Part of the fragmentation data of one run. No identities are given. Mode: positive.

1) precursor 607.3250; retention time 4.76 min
148.0752=252
149.0822=81
166.0875=999
167.0880=103
180.1030=64
273.1617=271
291.1700=323
299.1395=71
301.1575=63
482.2315=109

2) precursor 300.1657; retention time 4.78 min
103.0535=151
115.0535=113
131.0495=212
141.0698=999
142.0733=125
151.0981=82
169.0648=769
197.0584=213
215.0693=116
243.1479=142

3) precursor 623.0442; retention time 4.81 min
331.9550=75
393.9716=144
413.9749=96
415.9736=111
455.9919=150
475.9922=144
477.9896=381
540.0064=999
541.0079=78
558.0164=314

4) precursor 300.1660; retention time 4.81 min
112.0757=586
123.0435=999
138.0904=320
141.0697=760
142.0740=144
164.1066=263
169.0645=692
197.0601=171
229.1362=148
243.1486=220

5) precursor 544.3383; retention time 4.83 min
159.1154=177
213.1630=192
227.1454=203
236.0926=313
295.2421=153
319.2420=331
337.2527=842
338.2557=191
490.2950=999
491.2980=360

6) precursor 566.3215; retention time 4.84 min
180.1005=100
215.1802=93
389.7805=94
394.9327=93
411.2133=96
530.2903=306
548.3015=999
549.1815=119
549.2983=428
550.3015=131

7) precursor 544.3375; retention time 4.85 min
199.1474=234
213.1621=252
227.1432=378
236.0920=342
293.2276=206
319.2413=385
337.2521=999
338.2541=228
490.2961=924
491.2961=283

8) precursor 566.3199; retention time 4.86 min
164.0742=148
277.1346=189
319.2390=173
429.0167=145
489.2160=206
530.2861=224
548.2957=999
549.2994=316

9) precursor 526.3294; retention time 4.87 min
145.0996=186
159.1165=201
199.1482=370
218.0806=308
236.0917=758
319.2433=231
337.2526=756
338.2556=187
490.2954=999
491.2993=315

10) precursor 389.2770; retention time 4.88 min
105.0700=427
143.0857=473
145.1010=614
157.1000=453
197.1322=551
199.1481=440
211.1484=502
227.1431=508
335.2383=652
353.2485=999

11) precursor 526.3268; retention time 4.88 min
159.1159=179
199.1495=322
213.1654=256
218.0814=428
236.0922=751
319.2425=222
337.2521=683
338.2545=171
490.2942=999
491.2986=351

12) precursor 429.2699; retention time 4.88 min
124.0550=262
161.1320=999
293.1943=322
330.9259=262
335.2407=368
353.2464=396
409.2065=497
427.2210=704

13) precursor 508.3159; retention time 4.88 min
159.1154=201
199.1491=266
213.1649=281
218.0813=510
227.1779=146
236.0910=999
241.1592=131
337.2507=391
490.2982=629
491.3018=185

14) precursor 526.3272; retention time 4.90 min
133.1018=331
159.1188=233
199.1481=295
213.1637=254
218.0816=372
236.0909=725
319.2438=271
337.2538=679
490.2959=999
491.3035=322

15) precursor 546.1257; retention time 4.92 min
331.0709=95
349.0817=64
464.0875=58
467.0885=50
492.0826=356
493.0860=125
510.0937=999
511.0971=335
528.1038=646
529.1064=203

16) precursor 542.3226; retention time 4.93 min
331.0712=68
335.2367=97
353.2491=54
464.0879=53
492.0832=296
493.0865=40
510.0934=999
511.0961=107
528.1041=681
529.1093=71

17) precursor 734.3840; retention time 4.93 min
303.1680=62
305.1045=58
307.1209=333
308.1231=33
430.1920=171
431.2015=43
432.2055=999
433.2089=234
434.2074=74
715.1893=39

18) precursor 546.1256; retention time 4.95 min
331.0718=93
349.0813=73
464.0870=53
492.0831=354
493.0873=116
510.0934=999
511.0978=274
512.0986=61
528.1037=658
529.1063=186

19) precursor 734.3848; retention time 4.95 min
303.1669=47
305.1101=124
306.1129=37
307.1230=192
308.1209=39
430.1868=116
431.1896=35
432.2059=999
433.2086=286
434.2035=105

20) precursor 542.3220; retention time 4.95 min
331.0722=84
349.0845=58
456.0794=60
464.0861=41
482.0997=49
492.0831=293
510.0935=999
511.0994=122
528.1031=821
529.1054=92

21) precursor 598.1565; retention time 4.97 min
216.0664=133
217.0682=72
331.0696=161
349.0828=396
359.0672=243
367.0954=80
377.0780=874
378.0802=259
395.0883=999
396.0923=243

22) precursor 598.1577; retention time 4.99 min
216.0656=341
331.0720=212
349.0796=448
350.0838=146
359.0663=365
377.0769=864
378.0792=284
395.0862=999
396.0907=184
596.2914=429

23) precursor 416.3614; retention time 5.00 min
124.1123=237
147.1190=348
159.1167=246
161.1318=999
162.1353=366
173.1320=212
255.2094=902
273.2203=651
398.3437=768
399.3443=493

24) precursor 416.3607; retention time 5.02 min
121.1001=144
126.1274=172
145.1010=184
147.1171=130
161.1317=999
255.2104=362
273.2202=423
274.2200=160
398.3397=661
399.3452=387

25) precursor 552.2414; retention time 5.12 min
395.2272=599
413.2373=999
414.2392=211
431.2469=386
432.2503=136
493.1944=812
494.1987=273
511.2067=779
512.2054=213
529.2151=311

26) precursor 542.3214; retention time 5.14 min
227.1433=290
236.0916=168
317.2263=296
335.2375=999
336.2408=217
353.2473=414
354.2502=122
488.2794=247
506.2877=214
524.3013=134

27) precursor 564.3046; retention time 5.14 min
148.0031=80
159.1104=90
354.2611=115
489.2906=125
520.3182=102
528.2618=90
546.2833=999
547.2920=284
561.3497=123
562.3350=96

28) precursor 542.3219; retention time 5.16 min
136.0398=158
227.1433=250
236.0927=179
253.1607=147
317.2268=245
335.2371=999
336.2393=299
353.2484=445
354.2510=158
488.2793=211

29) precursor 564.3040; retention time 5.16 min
95.0867=190
336.2458=131
546.2808=999
547.2809=399

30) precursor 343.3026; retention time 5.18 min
67.0539=23
71.0861=39
83.0857=32
85.1006=32
95.0868=49
109.1005=47
183.1741=110
240.2320=999
241.2360=123

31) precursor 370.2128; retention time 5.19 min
131.0853=292
145.1015=409
159.1184=328
185.1324=436
199.1481=370
213.1633=309
227.1806=312
239.1800=565
254.2031=365
355.2615=999

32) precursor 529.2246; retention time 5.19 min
85.0285=254
144.1003=99
207.1740=76
309.2071=193
355.2640=143
431.2770=999
432.2761=191
447.2511=101
465.2562=121
466.2538=73

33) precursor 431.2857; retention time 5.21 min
147.1165=118
157.1018=94
199.1487=106
213.1649=116
355.2616=999
356.2660=412
393.2063=192
411.2205=429
412.2238=204
429.2314=551

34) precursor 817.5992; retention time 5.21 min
337.2534=47
355.2633=999
356.2659=253
357.2696=33
373.2735=917
374.2767=266
375.2805=28
391.2822=34

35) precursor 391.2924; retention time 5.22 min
119.0858=317
133.1000=304
145.1014=288
147.1164=405
159.1170=437
161.1336=325
199.1499=255
213.1633=447
355.2642=999
356.2650=351

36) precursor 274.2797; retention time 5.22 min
70.0639=332
81.0710=248
85.0279=693
88.0754=999
102.0908=228
105.0699=214
106.0861=518
162.1105=216
230.2487=344
256.2614=721

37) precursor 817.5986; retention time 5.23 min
213.1627=26
337.2528=51
338.2667=32
355.2635=999
356.2654=265
357.2743=28
373.2740=895
374.2770=242
391.2852=52
817.5875=49

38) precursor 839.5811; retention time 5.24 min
191.1259=31
355.2599=44
373.2787=82
431.2771=999
432.2794=197
433.2851=92
449.2898=102
450.2877=32
465.2479=29
622.0367=42

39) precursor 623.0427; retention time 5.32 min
331.9532=99
393.9692=111
415.9736=97
455.9889=113
475.9963=138
477.9894=365
540.0055=831
541.0072=106
558.0128=265
623.0334=999

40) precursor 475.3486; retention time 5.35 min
381.3160=120
395.2279=367
413.2357=999
414.2392=294
431.2469=915
432.2523=168
433.2558=138
449.2573=420
450.2635=113
467.2712=219

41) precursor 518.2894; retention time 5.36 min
395.2253=271
396.2326=48
413.2369=567
414.2390=152
431.2466=999
432.2477=148
449.2590=626
450.2631=225
467.2675=973
468.2748=244

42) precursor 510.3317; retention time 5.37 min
119.0859=454
135.1170=531
147.1170=624
149.1317=425
175.1475=595
177.1255=427
218.0813=525
236.0911=999
339.2691=634
492.3107=519

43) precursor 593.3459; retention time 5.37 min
124.0745=36
140.0656=31
180.1022=999
181.1060=135
303.1698=589
304.1732=81
343.1666=100
344.1769=67
468.2468=116
591.3967=35

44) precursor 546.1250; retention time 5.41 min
159.1171=168
199.1480=192
218.0820=194
227.1424=260
236.0925=258
319.2427=177
337.2526=642
490.2956=999
491.2973=305
510.0915=172

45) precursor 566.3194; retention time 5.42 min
319.2433=84
337.2528=137
490.2921=360
491.2990=174
530.2897=178
531.2874=84
546.2560=114
548.2986=999
549.3010=395
564.2654=162

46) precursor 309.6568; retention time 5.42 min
81.0681=378
93.0698=291
105.0715=611
107.0861=458
119.0863=460
133.1017=301
265.1277=419
274.1328=656
283.1392=460
292.1452=999

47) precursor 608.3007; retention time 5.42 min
236.0922=181
321.2631=129
337.2483=112
339.2690=445
340.2736=127
492.3113=999
493.3151=296
494.3161=109
552.2667=136
572.2767=147

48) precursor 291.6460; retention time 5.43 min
93.0699=631
105.0696=681
107.0850=669
145.1001=975
159.1164=533
191.9967=620
228.0174=999
265.1274=589
274.1310=566
283.1369=537

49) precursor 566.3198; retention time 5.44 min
236.0912=126
319.2417=135
337.2532=289
490.2940=495
491.2991=174
530.2849=223
546.2520=101
548.2981=999
549.3014=331
564.2654=209

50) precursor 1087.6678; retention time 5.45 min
490.2959=322
491.2966=117
508.3055=338
509.3091=112
526.3165=461
527.3187=133
528.3215=36
544.3267=999
545.3309=302
546.3338=50

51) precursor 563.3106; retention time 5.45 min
319.2449=77
337.2538=328
490.2957=999
491.2979=444
492.3003=93
508.3060=255
509.3059=84
526.3162=153
548.2976=178
554.2933=82

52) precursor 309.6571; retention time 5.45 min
95.0847=463
105.0695=999
119.0849=542
121.1007=529
145.1014=375
228.0171=424
265.1237=778
283.1357=484
292.1394=945
301.1454=475

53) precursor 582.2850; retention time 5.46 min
142.9393=999
289.1578=300
357.2828=360
459.3126=244
490.3032=268
499.2201=256
503.4037=228
508.3092=292
575.2906=244

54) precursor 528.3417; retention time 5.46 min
107.0852=529
135.1155=465
136.0395=483
159.1172=450
161.1314=449
175.1472=538
201.1641=511
218.0818=442
236.0913=999
492.3111=862

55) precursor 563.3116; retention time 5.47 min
337.2506=178
490.2953=999
491.2995=289
508.3042=184
509.3124=96
526.3122=131
536.2900=96
544.3297=94
548.3013=116
561.2892=150

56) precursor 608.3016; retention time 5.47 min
135.1163=108
201.1670=111
215.1783=113
236.0919=249
295.2398=128
321.2578=126
339.2667=346
492.3106=999
493.3111=273
552.2687=113

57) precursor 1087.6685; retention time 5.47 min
490.2986=370
508.3065=340
509.2957=56
526.3172=418
527.3240=186
528.3323=58
544.3274=999
545.3318=381
546.1130=107
566.3085=279

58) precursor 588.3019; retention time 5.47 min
227.1444=274
236.0930=225
298.0690=292
319.2487=262
343.1634=244
453.2711=232
534.2612=427
535.2560=305
552.2739=999
553.2735=317

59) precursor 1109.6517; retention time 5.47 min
508.3076=45
544.3286=49
545.3372=61
566.3074=999
567.3105=522
568.2993=62
588.3228=39
652.2495=45
733.5049=37
872.9509=42

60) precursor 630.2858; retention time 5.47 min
161.1338=37
532.3032=999
533.3025=343
534.3177=86
573.2905=37
574.7781=39
582.2703=257
583.2744=111
586.2637=43
600.2832=39

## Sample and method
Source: Homo sapiens
Acquired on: maXis
Preparation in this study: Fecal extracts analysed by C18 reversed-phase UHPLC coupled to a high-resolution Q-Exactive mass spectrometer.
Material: feces
Clinical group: ulcerative colitis
Title: IBD Severity Part 2 Human Samples
